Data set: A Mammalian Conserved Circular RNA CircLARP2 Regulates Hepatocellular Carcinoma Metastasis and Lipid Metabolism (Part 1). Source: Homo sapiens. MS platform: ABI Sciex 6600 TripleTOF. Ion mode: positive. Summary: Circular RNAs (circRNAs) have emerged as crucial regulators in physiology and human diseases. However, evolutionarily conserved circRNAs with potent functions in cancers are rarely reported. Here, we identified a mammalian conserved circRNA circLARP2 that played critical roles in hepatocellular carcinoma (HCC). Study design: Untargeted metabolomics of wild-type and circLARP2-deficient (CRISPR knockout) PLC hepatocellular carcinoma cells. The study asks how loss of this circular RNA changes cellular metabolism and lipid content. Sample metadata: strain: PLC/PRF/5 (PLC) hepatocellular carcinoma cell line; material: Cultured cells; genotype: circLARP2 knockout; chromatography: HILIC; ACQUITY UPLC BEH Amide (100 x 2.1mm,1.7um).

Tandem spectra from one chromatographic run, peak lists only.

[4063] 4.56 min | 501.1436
280.0525:100 282.0644:15

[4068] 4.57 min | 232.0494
161.0816:100 85.0274:26 133.0873:25 94.0641:16 160.0755:12 112.0231:8 126.0358:8 146.0629:8 160.0826:8 61.0100:4 78.0339:4 83.0001:4 92.0403:4 93.0529:4 104.0525:4 105.0554:4 119.0305:4 133.0532:4

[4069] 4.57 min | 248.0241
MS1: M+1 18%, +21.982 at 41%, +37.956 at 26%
81.9956:100 86.9546:50 98.9799:50 142.0003:50 144.0084:50 170.0601:50 70.0632:25 86.0959:25 94.9343:25 118.0773:25 119.0887:25 126.9920:25 187.9973:25 202.1017:25 232.1576:25

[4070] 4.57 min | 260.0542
40.9615:100 86.0972:8 98.9715:4

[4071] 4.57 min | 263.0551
246.1290:100 86.0946:80 40.9588:60 204.0903:60 132.1035:40 221.1281:40 246.1136:40 60.0392:20 60.0566:20 69.0717:20 118.0849:20 144.0641:20 168.0721:20

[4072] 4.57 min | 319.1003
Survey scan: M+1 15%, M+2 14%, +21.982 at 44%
188.0031:100 144.0135:50 81.9918:25 96.9147:25 112.8934:25 115.9885:25 141.9936:25 170.0326:25

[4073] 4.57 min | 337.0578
188.0069:100 144.0168:59 142.0003:47 120.0968:24 188.0204:24 81.9918:12 81.9995:12 110.9652:12 114.8954:12 115.9855:12 139.9797:12 161.9853:12 218.1335:12 218.9894:12

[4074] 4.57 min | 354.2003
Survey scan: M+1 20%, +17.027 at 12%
137.0689:100 112.8949:8 112.9068:6 138.0512:6 139.0519:6 218.1335:6 280.0474:6 296.0343:6

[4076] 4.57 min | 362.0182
96.9244:100 114.8894:100 143.9966:100 146.0119:100 190.0006:100 362.0224:100

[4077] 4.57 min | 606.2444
606.2357:100 457.0715:12

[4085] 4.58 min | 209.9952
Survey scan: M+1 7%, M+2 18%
40.9642:100 59.0481:100 88.0746:100 132.0841:100

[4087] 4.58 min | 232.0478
161.0816:100 85.0261:17 133.0889:13 146.0646:13 61.0100:9 82.9976:9 112.0172:9 139.0204:9 160.0701:9 43.0534:4 56.0486:4 60.0762:4 81.0340:4 84.0416:4 98.0190:4 106.0718:4 113.0039:4 126.0358:4

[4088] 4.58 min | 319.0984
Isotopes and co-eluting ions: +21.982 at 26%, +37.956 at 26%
188.0069:100 142.0053:50 144.0067:50 170.0564:50 96.9230:25 100.1071:25 115.9719:25 144.0236:25 187.9896:25 188.0165:25 202.0797:25 232.1662:25

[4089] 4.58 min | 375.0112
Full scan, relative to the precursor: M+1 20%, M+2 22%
156.0352:100 156.0510:50 225.9667:50

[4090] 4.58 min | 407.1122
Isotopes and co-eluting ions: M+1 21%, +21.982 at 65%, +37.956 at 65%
258.0626:100 200.0652:19 127.9868:10 127.9964:10 186.0103:10 240.0428:10 258.0897:10

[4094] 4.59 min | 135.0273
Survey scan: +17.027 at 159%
46.9755:100 60.9859:33 63.0017:33 73.9974:33

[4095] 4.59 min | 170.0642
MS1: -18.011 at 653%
69.0683:100 93.0557:100 109.0757:100 124.0810:100 134.0570:100 140.0497:100

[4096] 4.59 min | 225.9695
45.0313:100 102.9703:100

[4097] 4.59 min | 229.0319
70.0668:100 81.9932:23 86.9521:18 141.9988:18 144.0136:18 86.0933:12 54.9787:6 86.9639:6 93.9961:6 98.9521:6 139.9765:6 146.9100:6

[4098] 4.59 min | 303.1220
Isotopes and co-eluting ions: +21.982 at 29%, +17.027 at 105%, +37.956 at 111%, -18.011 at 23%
112.8905:100 223.0718:100

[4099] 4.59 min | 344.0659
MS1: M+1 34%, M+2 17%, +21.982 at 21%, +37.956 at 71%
70.0633:100 327.0689:100

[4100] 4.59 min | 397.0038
225.9691:100 188.0033:60 324.0694:60 210.0026:40 96.9190:20 209.9863:20 296.0395:20 324.0340:20 324.0542:20 337.0553:20 337.0656:20

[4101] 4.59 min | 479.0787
258.0628:100 280.0501:67 222.0048:33 237.9814:33 258.0854:33 280.0689:33 359.1064:33

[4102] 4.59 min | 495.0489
238.0030:100 296.0274:100 296.0371:100 193.9610:50 222.0299:50 225.9628:50 237.9683:50

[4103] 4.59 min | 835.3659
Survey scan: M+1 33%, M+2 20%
226.9736:100

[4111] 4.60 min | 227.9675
40.9606:100 85.0236:67 57.0314:33

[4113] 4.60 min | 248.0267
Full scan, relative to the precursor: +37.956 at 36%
141.9955:100 86.9547:75 144.0238:75 81.9906:50 98.9716:50 93.9906:25 98.9549:25 100.9667:25 115.9811:25

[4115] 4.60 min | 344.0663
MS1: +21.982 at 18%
112.8905:100 169.1361:100 59.0590:50 98.9800:50 120.9593:50 133.0874:50 327.0714:50

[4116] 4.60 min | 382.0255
341.0685:100 267.0084:33

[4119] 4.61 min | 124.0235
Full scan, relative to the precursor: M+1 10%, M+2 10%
42.0342:100 82.9938:100 83.0027:100

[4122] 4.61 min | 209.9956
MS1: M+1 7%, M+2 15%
59.0471:100 88.0734:50 98.9758:50

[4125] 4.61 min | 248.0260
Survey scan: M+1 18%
142.0004:100 81.9970:52 86.9508:35 93.9974:35 98.9702:35 144.0085:35 144.0186:35 56.9592:17 79.9799:17 85.0249:17 93.9892:17 98.9576:17 98.9772:17 139.9748:17 170.0583:17 188.0051:17

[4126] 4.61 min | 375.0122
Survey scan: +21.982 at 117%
129.1054:100 258.0560:50

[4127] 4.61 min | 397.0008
225.9690:100 324.0642:100 188.0032:67 209.9903:67 324.0819:67 111.9786:33 296.0224:33

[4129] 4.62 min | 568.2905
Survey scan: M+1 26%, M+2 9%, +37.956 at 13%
271.1296:100 288.1406:100 469.2226:100 225.9626:67 209.9944:33 225.9796:33 281.1587:33 306.1582:33 420.2092:33 434.1907:33 508.0526:33 508.1255:33 566.4909:33

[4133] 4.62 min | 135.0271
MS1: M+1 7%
46.9726:100 48.9922:33 57.0335:33 63.0062:33

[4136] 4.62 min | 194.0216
61.0100:100 56.0508:75 56.0455:50 44.9794:25 45.0482:25 104.0525:25 135.0382:25

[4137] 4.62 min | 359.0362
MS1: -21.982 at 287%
359.0396:100 40.9615:33 227.9972:33 240.0974:33

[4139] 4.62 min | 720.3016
473.0719:100 682.5612:100

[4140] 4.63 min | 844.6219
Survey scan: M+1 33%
520.5253:100 225.9732:50 227.9738:50 264.2622:50 504.4924:50

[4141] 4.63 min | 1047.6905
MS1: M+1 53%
844.6130:100

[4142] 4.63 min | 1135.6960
292.0947:100 520.4997:100 1047.6747:100 1075.8848:100

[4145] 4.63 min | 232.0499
161.0869:100 94.0655:24 85.0274:18 137.0673:18 146.0612:18 61.0111:13 78.0327:13 92.0471:13 133.0873:13 139.0204:13 160.0773:13 82.9963:9 160.0880:9 186.1656:9 53.0342:4 60.0752:4 67.0511:4 77.0354:4

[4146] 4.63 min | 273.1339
137.0673:100 94.0682:6

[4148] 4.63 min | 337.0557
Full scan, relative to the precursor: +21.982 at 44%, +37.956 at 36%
188.0069:100 144.0135:85 141.9953:39 81.9931:15 81.9995:8 86.9533:8 93.9878:8 110.9696:8 112.0008:8 115.9870:8 133.0290:8 137.0689:8 139.9814:8 142.0087:8 162.0264:8 230.0322:8

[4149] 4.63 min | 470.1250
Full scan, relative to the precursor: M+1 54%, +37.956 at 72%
339.0496:100 321.0859:67 211.1321:33 282.1584:33 321.0608:33 321.1035:33 339.0599:33 357.2099:33

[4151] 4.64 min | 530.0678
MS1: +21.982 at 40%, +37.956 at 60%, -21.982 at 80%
530.0711:100 194.0235:50 209.9902:50 359.0528:50

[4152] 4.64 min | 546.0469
209.9902:100 225.9731:67 546.0425:67 375.0108:33 399.2502:33

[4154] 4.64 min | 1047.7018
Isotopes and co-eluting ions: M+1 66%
204.0983:100 913.8632:100

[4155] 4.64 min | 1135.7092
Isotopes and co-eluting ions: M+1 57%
1135.7102:100 844.5759:6 844.6698:6 985.8730:6 1047.6560:6 1075.8843:6

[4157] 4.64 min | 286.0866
119.0734:100 183.0573:45 199.0766:34 227.0665:34 240.1016:34 269.0557:34 86.0959:22 207.0803:22 223.0653:22 240.1125:22 86.0020:11 98.0622:11 114.8879:11 118.0620:11 125.0659:11 125.0800:11 140.0479:11 162.0175:11

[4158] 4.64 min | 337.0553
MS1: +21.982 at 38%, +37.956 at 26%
188.0031:100 144.0135:59 141.9987:36 81.9944:31 86.9599:18 115.9825:14 93.9960:7 110.9741:7 161.9942:7 162.0264:7

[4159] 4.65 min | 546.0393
210.0025:100 375.0108:100 225.9604:50 280.9983:50

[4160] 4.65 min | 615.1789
615.1743:100 133.0792:10 131.0670:5 177.1118:5 225.9689:5 265.2796:5 286.0975:5 296.0344:5 371.2216:5 416.2605:5 466.0287:5 530.0840:5

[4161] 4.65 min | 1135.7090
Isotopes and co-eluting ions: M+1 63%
1135.7244:100 615.1917:8 112.8934:4 502.5025:4 520.4899:4 682.5168:4 844.5759:4 844.6085:4 1073.9493:4 1074.7645:4

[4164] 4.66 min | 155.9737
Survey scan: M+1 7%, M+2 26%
110.0714:100 72.0783:85 83.0565:68 85.0728:68 93.0461:68 56.0476:34 82.0580:34 95.0644:34 60.0752:17 68.0478:17 69.0425:17 70.9577:17 72.9350:17 95.0480:17

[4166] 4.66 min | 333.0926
207.0702:100 84.0429:50 98.0413:50 98.0622:50 104.0496:50 124.0042:50 184.0435:50 201.0941:50 207.0459:50 255.0511:50 301.0482:50

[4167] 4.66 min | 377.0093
206.0402:100 194.0196:64 40.9588:32 275.9567:32 104.0496:16 227.9546:16 343.1345:16

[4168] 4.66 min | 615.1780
114.8879:100 141.1026:100 237.9941:100 264.2644:100 530.0485:100 533.0777:100 613.2658:100

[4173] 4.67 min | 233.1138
44.0484:100 84.0391:100 84.0494:100 134.0927:100 161.0744:100 161.0816:100 162.0783:100 162.0890:100 85.0248:50 104.0683:50 156.0686:50

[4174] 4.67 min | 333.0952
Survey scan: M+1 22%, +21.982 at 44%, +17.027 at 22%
211.0892:100 108.0259:33 151.0744:33 207.0500:33 247.0625:33 273.0743:33

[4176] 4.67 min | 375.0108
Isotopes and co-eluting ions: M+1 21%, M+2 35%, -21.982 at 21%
222.0235:100 206.0342:50 343.0252:50

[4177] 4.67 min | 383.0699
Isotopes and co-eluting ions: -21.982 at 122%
222.0025:100 319.0144:100 351.0354:100 351.0564:100 116.0703:50 189.9658:50 209.9923:50 211.9803:50 222.0130:50 236.0212:50 237.9746:50 307.0119:50

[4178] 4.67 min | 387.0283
355.0301:100

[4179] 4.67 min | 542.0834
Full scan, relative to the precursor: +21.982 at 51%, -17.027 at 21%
371.0592:100 194.0196:33 209.9882:33 222.0109:33 393.0161:33

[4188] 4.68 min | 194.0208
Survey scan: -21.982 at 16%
58.0665:100 107.0497:100

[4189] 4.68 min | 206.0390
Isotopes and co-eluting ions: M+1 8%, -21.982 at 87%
82.9990:100 45.0416:33 62.9795:33 118.0606:33 119.0536:33

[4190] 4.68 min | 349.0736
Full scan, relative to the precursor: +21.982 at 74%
124.0106:100 200.0158:62 167.9959:29 156.0320:14 156.0390:14 96.0068:7 126.0565:7 139.9932:7 144.0137:7 155.9933:7 188.0053:7

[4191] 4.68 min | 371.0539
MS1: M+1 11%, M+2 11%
339.0138:100 133.0307:67 138.0481:67 138.0613:67 150.0607:67 168.0596:67 186.0719:67 104.0541:33 144.0694:33 168.0687:33 204.0865:33 209.9803:33 242.0219:33 311.0115:33 311.0438:33

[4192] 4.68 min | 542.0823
371.0461:100 542.0870:100 206.0405:33 209.9885:33 359.0373:33 371.0272:33

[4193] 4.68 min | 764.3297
764.3276:100 237.9858:8

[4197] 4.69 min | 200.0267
98.9689:100 54.9850:29 67.9784:29 70.0633:29 121.9909:29 124.0075:29 70.9743:14 96.0054:14 96.9896:14 98.0901:14

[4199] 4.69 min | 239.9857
40.9606:100 98.9731:25 165.0655:25 152.0573:13 179.0754:13 195.0782:13

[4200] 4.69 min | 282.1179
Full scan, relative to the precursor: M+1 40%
150.0779:100 124.0013:11 124.0091:9 96.0040:4 140.0032:4 200.0118:4 200.0337:4
